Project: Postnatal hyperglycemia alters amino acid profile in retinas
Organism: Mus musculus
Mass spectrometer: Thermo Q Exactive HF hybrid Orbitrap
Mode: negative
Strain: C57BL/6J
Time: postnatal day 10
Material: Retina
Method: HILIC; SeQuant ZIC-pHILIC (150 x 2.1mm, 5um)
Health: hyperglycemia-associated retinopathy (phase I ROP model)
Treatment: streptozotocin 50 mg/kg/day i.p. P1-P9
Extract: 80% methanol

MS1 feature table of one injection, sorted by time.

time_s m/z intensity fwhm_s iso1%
407 572.1149 2.2e4 15 -
407 667.1344 2.0e4 12 -
407 417.1639 1.9e4 15 -
409 418.1682 1.7e5 15 13
409 89.0380 1.3e5 7 -
409 150.0219 1.2e5 19 -
409 170.9958 4.5e4 37 -
409 242.9919 4.4e4 9 -
409 165.0677 4.0e4 16 -
409 175.0617 3.4e4 9 -
410 328.0447 1.1e5 19 -
410 111.0402 7.5e4 7 -
410 173.0945 7.0e4 10 -
410 120.0442 3.9e4 11 -
410 380.0974 3.1e4 17 -
410 250.0749 2.5e4 15 -
410 333.0938 1.9e4 17 -
410 351.1323 1.8e4 9 -
410 156.0742 1.8e4 14 -
412 406.0922 6.4e4 13 -
412 250.1080 6.1e4 20 -
412 338.0368 3.3e4 16 -
412 340.0829 3.0e4 11 -
413 341.0794 1.5e5 10 -
413 287.0704 4.6e4 25 -
413 509.1531 2.5e4 9 -
415 300.1099 1.8e5 14 16
415 437.0673 6.4e4 13 -
415 479.1520 3.3e4 14 -
415 332.1192 2.8e4 9 -
415 425.0132 2.7e4 27 -
415 234.9558 2.3e4 12 -
415 199.0367 2.2e4 14 -
415 390.1156 1.8e4 9 -
416 89.0685 9.7e4 8 -
416 381.1161 5.9e4 13 -
416 223.9632 4.4e4 24 -
416 308.0732 3.4e4 10 -
416 410.1567 2.9e4 10 -
417 131.0350 1.5e5 4 -
417 480.1125 7.6e4 18 15
417 157.1300 2.5e4 21 -
419 350.1090 7.3e4 23 -
419 294.0489 4.4e4 12 -
419 309.0253 4.2e4 19 -
419 461.7730 3.6e4 21 -
419 332.9914 3.5e4 7 -
419 296.0998 3.5e4 13 -
419 318.0816 2.5e4 15 -
419 504.1399 2.4e4 20 -
419 290.9827 2.4e4 18 -
419 154.0862 2.3e4 32 -
419 115.4423 1.8e4 11 -
420 162.0219 1.5e5 15 -
420 287.9893 1.2e5 16 -
420 188.0601 7.3e4 16 -
420 90.0092 5.6e4 11 -
420 211.0079 4.8e4 17 -
420 88.7922 4.3e4 12 -
420 225.0622 4.2e4 15 -
420 905.0654 3.6e4 24 -
420 172.9860 2.9e4 17 -
420 194.9049 2.7e4 18 -
421 145.0508 1.8e5 11 -
421 163.0614 1.3e5 21 -
421 451.0720 1.3e5 13 -
421 133.0507 1.1e5 9 -
421 171.0665 9.8e4 8 -
421 157.0509 9.2e4 11 -
421 346.1188 8.4e4 19 -
421 105.0446 6.6e4 16 -
421 190.0724 6.2e4 20 -
421 216.0883 4.9e4 16 -
421 189.0772 4.9e4 10 -
421 158.0461 4.7e4 17 -
421 146.0712 4.6e4 8 -
421 202.0725 4.0e4 29 -
421 184.0616 3.9e4 12 -
421 89.2553 3.3e4 14 -
421 371.1205 2.8e4 9 -
421 98.9656 2.5e4 9 -
421 134.0223 2.1e4 14 -
421 137.0456 1.8e4 8 -
423 131.0351 1.6e5 8 -
423 186.0775 1.2e5 7 -
423 148.0504 1.1e5 11 -
423 147.0664 9.9e4 7 -
423 130.0398 8.0e4 12 -
423 122.0347 8.0e4 12 -
423 329.0364 7.5e4 12 -
423 308.9963 6.4e4 19 -
423 159.0665 6.1e4 12 -
423 192.9971 6.0e4 20 -
423 289.9854 5.2e4 16 -
423 175.0614 5.2e4 12 -
423 187.0877 4.1e4 10 -
423 353.5442 3.7e4 24 -
423 174.0772 3.5e4 15 -
423 214.0726 3.5e4 18 -
423 226.2692 3.4e4 14 -
